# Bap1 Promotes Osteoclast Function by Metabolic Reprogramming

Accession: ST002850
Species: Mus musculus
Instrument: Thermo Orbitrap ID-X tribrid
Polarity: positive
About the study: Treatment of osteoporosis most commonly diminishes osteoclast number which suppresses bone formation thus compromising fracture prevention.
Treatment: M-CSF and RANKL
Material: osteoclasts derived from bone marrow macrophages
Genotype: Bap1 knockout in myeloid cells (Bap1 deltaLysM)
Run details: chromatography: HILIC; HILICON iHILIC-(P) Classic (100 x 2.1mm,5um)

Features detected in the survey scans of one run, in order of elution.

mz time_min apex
211.133 0.20 1.5e4
244.191 0.20 1.4e4
163.098 0.20 1.4e4
120.056 0.20 1.4e4
120.081 0.20 1.3e4
113.071 0.20 1.3e4
149.082 0.20 1.3e4
150.078 0.20 1.2e4
139.050 0.20 1.2e4
202.109 0.20 1.1e4
99.092 0.20 1.1e4
169.097 0.20 1.1e4
137.071 0.20 1.0e4
124.059 0.20 1.0e4
130.086 0.20 1.0e4
241.155 0.20 1.0e4
136.087 0.20 9.9e3
144.066 0.20 9.7e3
138.055 0.20 9.6e3
129.066 0.20 9.4e3
125.096 0.20 9.1e3
154.086 0.20 8.9e3
70.065 0.20 8.8e3
150.091 0.20 8.7e3
141.066 0.20 8.5e3
87.092 0.20 8.4e3
212.128 0.20 8.1e3
164.107 0.20 8.1e3
103.087 0.20 7.9e3
160.087 0.20 7.5e3
135.117 0.20 7.4e3
155.082 0.20 7.4e3
428.276 0.20 7.2e3
251.164 0.20 7.2e3
142.086 0.20 7.1e3
180.102 0.20 7.0e3
131.082 0.20 7.0e3
209.117 0.20 7.0e3
180.138 0.20 7.0e3
168.102 0.20 6.8e3
173.082 0.20 6.6e3
181.097 0.20 6.2e3
97.040 0.20 6.0e3
135.055 0.20 5.9e3
188.128 0.20 5.8e3
163.087 0.20 5.8e3
182.118 0.20 5.7e3
140.071 0.20 5.7e3
175.098 0.20 5.7e3
147.092 0.20 5.7e3
162.103 0.20 5.6e3
179.118 0.20 5.1e3
175.148 0.20 4.4e3
125.071 0.23 9.5e4
230.140 0.23 4.2e4
100.076 0.23 4.0e4
127.073 0.23 4.0e4
274.274 0.23 2.8e4
130.159 0.23 2.5e4
152.071 0.23 2.3e4
222.149 0.23 1.8e4
195.123 0.23 1.8e4
338.342 0.23 1.7e4
111.080 0.23 1.7e4
101.060 0.23 1.7e4
127.087 0.23 1.5e4
139.075 0.23 1.5e4
179.107 0.23 1.4e4
148.087 0.23 1.3e4
215.128 0.23 1.2e4
213.113 0.23 1.2e4
183.102 0.23 1.2e4
135.067 0.23 1.2e4
96.044 0.23 1.1e4
332.331 0.23 1.0e4
140.082 0.23 1.0e4
139.112 0.23 9.4e3
193.134 0.23 9.0e3
163.133 0.23 8.8e3
239.164 0.23 8.8e3
206.154 0.23 8.7e3
362.217 0.23 8.5e3
531.408 0.23 7.7e3
154.061 0.23 7.5e3
182.154 0.23 6.7e3
405.200 0.23 6.6e3
290.196 0.23 6.5e3
167.107 0.23 6.5e3
153.077 0.23 6.0e3
134.096 0.23 5.7e3
145.097 0.23 5.1e3
102.066 0.23 4.9e3
156.102 0.23 4.9e3
150.103 0.23 4.5e3
173.128 0.23 4.2e3
137.046 0.23 3.8e3
207.124 0.26 9.5e4
99.055 0.26 6.4e4
131.118 0.26 2.8e4
116.143 0.26 2.4e4
